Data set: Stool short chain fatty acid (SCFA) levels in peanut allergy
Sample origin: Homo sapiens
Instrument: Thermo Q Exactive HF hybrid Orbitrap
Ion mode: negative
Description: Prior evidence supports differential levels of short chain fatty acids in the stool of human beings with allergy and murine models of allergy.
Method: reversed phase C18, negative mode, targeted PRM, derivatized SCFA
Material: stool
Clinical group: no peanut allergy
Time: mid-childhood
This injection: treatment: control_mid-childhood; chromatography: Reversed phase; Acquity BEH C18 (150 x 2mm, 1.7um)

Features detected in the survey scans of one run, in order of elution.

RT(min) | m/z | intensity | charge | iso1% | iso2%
4.52 | 226.8976 | 5.7e3 | - | - | -
4.52 | 426.8073 | 5.1e3 | - | - | -
4.53 | 191.9312 | 9.0e3 | - | - | -
4.53 | 182.9209 | 6.3e3 | - | - | -
4.53 | 409.1928 | 6.0e3 | - | - | -
4.53 | 317.9515 | 5.5e3 | - | - | -
4.53 | 250.0445 | 5.4e3 | - | - | -
4.53 | 154.9457 | 4.9e3 | - | - | -
4.53 | 229.0076 | 4.7e3 | - | - | -
4.53 | 230.9136 | 4.1e3 | - | - | -
4.54 | 237.0627 | 7.5e3 | - | - | -
4.54 | 308.0503 | 4.8e3 | - | - | -
4.54 | 158.9902 | 6.8e3 | - | - | -
4.54 | 175.9680 | 6.2e3 | - | - | -
4.54 | 154.8976 | 6.2e3 | - | - | -
4.54 | 322.9044 | 4.9e3 | - | - | -
4.55 | 198.0461 | 7.3e3 | - | - | -
4.55 | 344.8222 | 6.7e3 | - | - | -
4.55 | 357.8577 | 6.2e3 | - | - | -
4.55 | 171.0193 | 8.0e3 | - | - | -
4.55 | 240.8706 | 4.7e3 | - | - | -
4.56 | 293.0613 | 1.3e4 | - | - | -
4.56 | 180.9295 | 8.1e3 | - | - | -
4.56 | 290.8988 | 6.7e3 | - | - | -
4.56 | 240.9028 | 6.2e3 | - | - | -
4.56 | 393.8498 | 5.4e3 | - | - | -
4.56 | 211.9078 | 5.1e3 | - | - | -
4.57 | 242.8873 | 6.8e3 | - | - | -
4.57 | 214.0330 | 5.2e3 | - | - | -
4.57 | 430.8630 | 5.0e3 | - | - | -
4.57 | 177.0398 | 4.9e3 | - | - | -
4.57 | 160.8412 | 5.9e3 | - | - | -
4.57 | 164.0458 | 5.8e3 | - | - | -
4.57 | 342.0945 | 8.2e3 | - | - | -
4.57 | 341.9058 | 6.6e3 | - | - | -
4.57 | 231.8712 | 5.9e3 | - | - | -
4.58 | 353.8572 | 9.8e3 | - | - | -
4.58 | 237.9075 | 7.0e3 | - | - | -
4.59 | 235.8633 | 1.5e4 | - | - | -
4.59 | 184.0221 | 6.1e3 | - | - | -
4.59 | 204.9664 | 5.8e3 | - | - | -
4.59 | 201.9057 | 5.5e3 | - | - | -
4.59 | 383.8517 | 4.4e3 | - | - | -
4.59 | 222.9835 | 8.4e3 | - | - | -
4.59 | 241.9136 | 6.8e3 | - | - | -
4.59 | 162.8383 | 6.6e3 | - | - | -
4.59 | 213.9635 | 5.7e3 | - | - | -
4.59 | 261.9783 | 5.4e3 | - | - | -
4.59 | 235.9903 | 1.9e4 | - | - | -
4.59 | 196.9464 | 1.6e4 | - | - | -
4.59 | 417.9254 | 8.6e3 | - | - | -
4.59 | 283.9543 | 7.0e3 | - | - | -
4.59 | 255.8818 | 6.5e3 | - | - | -
4.59 | 248.9094 | 5.9e3 | - | - | -
4.59 | 299.8414 | 4.9e3 | - | - | -
4.59 | 358.8104 | 4.7e3 | - | - | -
4.59 | 239.8967 | 4.7e3 | - | - | -
4.59 | 307.8751 | 4.6e3 | - | - | -
4.60 | 174.9964 | 8.0e3 | - | - | -
4.60 | 227.0389 | 7.2e3 | - | - | -
4.60 | 181.0156 | 6.6e3 | - | - | -
4.60 | 244.9603 | 6.4e3 | - | - | -
4.60 | 249.0300 | 6.3e3 | - | - | -
4.60 | 222.9060 | 6.2e3 | - | - | -
4.60 | 153.0297 | 5.1e3 | - | - | -
4.60 | 157.8714 | 7.7e3 | - | - | -
4.60 | 316.8490 | 6.3e3 | - | - | -
4.60 | 150.9460 | 5.9e3 | - | - | -
4.60 | 195.9066 | 5.7e3 | - | - | -
4.60 | 199.0971 | 5.4e3 | - | - | -
4.60 | 177.9403 | 5.2e3 | - | - | -
4.61 | 181.9466 | 1.3e4 | - | - | -
4.61 | 468.8971 | 6.4e3 | - | - | -
4.61 | 322.9044 | 5.3e3 | - | - | -
4.61 | 353.8566 | 8.4e3 | - | - | -
4.61 | 172.9818 | 7.1e3 | - | - | -
4.61 | 252.8836 | 6.1e3 | - | - | -
4.61 | 240.9029 | 5.8e3 | - | - | -
4.61 | 392.8699 | 4.9e3 | - | - | -
4.61 | 336.8910 | 4.6e3 | - | - | -
4.62 | 311.0692 | 6.6e3 | - | - | -
4.62 | 200.0924 | 4.5e3 | - | - | -
4.62 | 189.0296 | 6.8e3 | - | - | -
4.62 | 255.9510 | 6.3e3 | - | - | -
4.62 | 170.8326 | 5.4e3 | - | - | -
4.62 | 164.0458 | 5.3e3 | - | - | -
4.63 | 308.9165 | 8.2e3 | - | - | -
4.63 | 194.9460 | 6.2e3 | - | - | -
4.63 | 440.8902 | 4.8e3 | - | - | -
4.63 | 249.9188 | 5.0e3 | - | - | -
4.63 | 173.1177 | 7.5e3 | - | - | -
4.63 | 248.8911 | 6.2e3 | - | - | -
4.63 | 198.8944 | 5.8e3 | - | - | -
4.63 | 327.9212 | 5.8e3 | - | - | -
4.63 | 471.2560 | 5.4e3 | - | - | -
4.63 | 307.8751 | 4.7e3 | - | - | -
4.63 | 182.9210 | 4.6e3 | - | - | -
4.64 | 216.0129 | 7.8e3 | - | - | -
4.64 | 345.9020 | 5.1e3 | - | - | -
4.64 | 186.9334 | 5.1e3 | - | - | -
4.64 | 159.9645 | 4.8e3 | - | - | -
4.64 | 179.0344 | 3.8e3 | - | - | -
4.64 | 226.9005 | 7.4e3 | - | - | -
4.64 | 341.9659 | 6.2e3 | - | - | -
4.64 | 184.0973 | 6.2e3 | - | - | -
4.64 | 214.1446 | 5.2e3 | - | - | -
4.65 | 235.9903 | 1.7e4 | - | - | -
4.65 | 184.8966 | 6.9e3 | - | - | -
4.65 | 218.9632 | 6.1e3 | - | - | -
4.65 | 223.9179 | 5.9e3 | - | - | -
4.65 | 187.9339 | 5.8e3 | - | - | -
4.65 | 355.8557 | 5.3e3 | - | - | -
4.65 | 357.8577 | 4.8e3 | - | - | -
4.65 | 233.0430 | 4.6e3 | - | - | -
4.66 | 157.8714 | 7.5e3 | - | - | -
4.66 | 185.0062 | 7.5e3 | - | - | -
4.66 | 287.9135 | 5.1e3 | - | - | -
4.66 | 303.9322 | 4.9e3 | - | - | -
4.66 | 311.9347 | 4.8e3 | - | - | -
4.66 | 379.8397 | 4.5e3 | - | - | -
4.66 | 177.0398 | 4.3e3 | - | - | -
4.66 | 442.8945 | 5.6e3 | - | - | -
4.66 | 154.9457 | 4.9e3 | - | - | -
4.66 | 299.8414 | 4.9e3 | - | - | -
4.67 | 291.9891 | 5.4e3 | - | - | -
4.67 | 373.9056 | 5.1e3 | - | - | -
4.67 | 236.7588 | 5.1e3 | - | - | -
4.67 | 387.8342 | 4.0e3 | - | - | -
4.67 | 228.9601 | 6.4e3 | - | - | -
4.67 | 199.0971 | 5.3e3 | - | - | -
4.67 | 389.8917 | 4.7e3 | - | - | -
4.67 | 340.0789 | 1.6e4 | - | - | -
4.67 | 342.0945 | 1.0e4 | - | - | -
4.67 | 215.9263 | 7.0e3 | - | - | -
4.67 | 185.9155 | 6.6e3 | - | - | -
4.68 | 207.8775 | 8.3e3 | - | - | -
4.68 | 445.8318 | 6.9e3 | - | - | -
4.68 | 248.8908 | 5.6e3 | - | - | -
4.68 | 222.8990 | 5.1e3 | - | - | -
4.68 | 421.8440 | 4.7e3 | - | - | -
4.68 | 247.8847 | 4.4e3 | - | - | -
4.68 | 437.8489 | 7.2e3 | - | - | -
4.68 | 157.8715 | 6.7e3 | - | - | -
4.68 | 176.8167 | 5.6e3 | - | - | -
4.68 | 200.9401 | 4.4e3 | - | - | -
4.68 | 255.9184 | 4.2e3 | - | - | -
4.69 | 255.8818 | 5.4e3 | - | - | -
4.69 | 237.8974 | 8.3e3 | - | - | -
4.70 | 289.8904 | 5.6e3 | - | - | -
4.70 | 161.0448 | 4.7e3 | - | - | -
4.70 | 198.8944 | 4.0e3 | - | - | -
4.70 | 207.9839 | 8.0e3 | - | - | -
4.70 | 227.0385 | 6.3e3 | - | - | -
4.70 | 363.8761 | 6.1e3 | - | - | -
4.70 | 322.9044 | 5.8e3 | - | - | -
4.70 | 222.9060 | 4.6e3 | - | - | -
4.70 | 240.8707 | 4.1e3 | - | - | -
4.70 | 430.8629 | 3.9e3 | - | - | -
4.70 | 171.8313 | 6.0e3 | - | - | -
4.71 | 157.8712 | 8.2e3 | - | - | -
4.71 | 353.8568 | 7.7e3 | - | - | -
4.71 | 320.8912 | 5.0e3 | - | - | -
4.71 | 311.0693 | 4.7e3 | - | - | -
4.71 | 211.9079 | 4.6e3 | - | - | -
4.71 | 184.8966 | 4.5e3 | - | - | -
4.71 | 200.1288 | 4.5e3 | - | - | -
4.71 | 445.0073 | 1.0e4 | - | - | -
4.71 | 228.9028 | 6.7e3 | - | - | -
4.71 | 231.8712 | 6.0e3 | - | - | -
4.71 | 311.9347 | 5.9e3 | - | - | -
4.71 | 405.8766 | 4.8e3 | - | - | -
4.72 | 181.1538 | 1.5e4 | - | - | -
4.72 | 244.9603 | 6.4e3 | - | - | -
4.72 | 150.9460 | 6.4e3 | - | - | -
4.72 | 249.9189 | 5.3e3 | - | - | -
4.72 | 204.9663 | 5.3e3 | - | - | -
4.72 | 179.0344 | 4.2e3 | - | - | -
4.72 | 365.0717 | 1.4e4 | - | - | -
4.72 | 216.0129 | 6.5e3 | - | - | -
4.72 | 283.9544 | 6.4e3 | - | - | -
4.73 | 280.9196 | 5.8e3 | - | - | -
4.73 | 209.0757 | 5.7e3 | - | - | -
4.73 | 248.9094 | 5.7e3 | - | - | -
4.73 | 250.0445 | 4.8e3 | - | - | -
4.73 | 154.8976 | 6.0e3 | - | - | -
4.73 | 327.8596 | 5.3e3 | - | - | -
4.73 | 311.8337 | 4.6e3 | - | - | -
4.73 | 214.8919 | 4.2e3 | - | - | -
4.74 | 324.0451 | 2.0e4 | - | - | -
4.74 | 328.8947 | 6.3e3 | - | - | -
4.74 | 184.0224 | 4.6e3 | - | - | -
4.74 | 261.9783 | 4.2e3 | - | - | -
4.74 | 196.9465 | 1.9e4 | - | - | -
4.74 | 360.0511 | 1.3e4 | - | - | -
4.74 | 389.8918 | 5.6e3 | - | - | -
4.74 | 244.9478 | 4.7e3 | - | - | -
4.74 | 204.9020 | 4.3e3 | - | - | -
4.75 | 321.9118 | 5.3e3 | - | - | -
4.75 | 194.9268 | 5.1e3 | - | - | -
4.75 | 182.9210 | 4.8e3 | - | - | -
